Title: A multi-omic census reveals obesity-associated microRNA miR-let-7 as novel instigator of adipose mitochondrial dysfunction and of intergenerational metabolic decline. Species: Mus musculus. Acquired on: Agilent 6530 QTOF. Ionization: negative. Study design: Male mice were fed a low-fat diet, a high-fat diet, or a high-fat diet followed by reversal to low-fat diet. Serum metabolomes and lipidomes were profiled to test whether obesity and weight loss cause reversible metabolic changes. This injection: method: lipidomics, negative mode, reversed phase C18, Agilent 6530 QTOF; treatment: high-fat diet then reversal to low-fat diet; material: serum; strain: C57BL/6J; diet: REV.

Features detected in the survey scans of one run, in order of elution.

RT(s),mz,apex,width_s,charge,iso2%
754,448.036,1.1e3,4,-,-
754,997.019,1.1e3,3,-,-
755,276.992,2.6e3,51,-,-
755,376.101,1.2e3,4,-,-
755,447.013,2.9e3,5,-,-
755,400.144,1.6e3,13,-,-
755,745.030,1.4e3,6,-,-
755,303.001,1.3e3,56,-,-
756,226.981,1.5e3,18,-,-
756,383.011,1.1e3,28,-,-
756,240.097,2.4e3,99,-,-
756,724.996,1.6e3,178,-,-
756,227.200,1.1e3,46,-,-
757,233.029,1.4e3,8,-,-
757,376.097,1.4e3,8,-,-
758,358.995,2.1e3,35,-,-
758,309.172,1.6e3,14,-,-
758,301.010,1.5e3,11,-,-
758,373.199,1.2e3,3,-,-
758,219.005,1.1e3,16,-,-
758,486.989,1.1e3,41,-,-
758,100.999,2.3e3,3,-,-
758,179.059,1.6e3,9,-,-
758,423.125,1.5e3,17,-,-
758,711.013,1.2e3,5,-,-
758,200.972,1.2e3,22,-,-
758,493.024,1.1e3,14,-,-
758,403.115,1.1e3,3,-,-
758,363.248,1.1e3,40,-,-
759,611.010,1.9e3,22,-,-
759,814.990,1.2e3,15,-,-
759,138.019,1.2e3,4,-,-
759,299.148,1.2e3,3,-,-
759,568.991,1.2e3,16,-,-
760,422.995,1.1e3,12,-,-
760,440.999,1.7e3,4,-,-
760,806.997,1.7e3,42,-,-
760,745.021,1.5e3,9,-,-
760,212.100,1.4e3,14,-,-
760,991.009,1.1e3,8,-,-
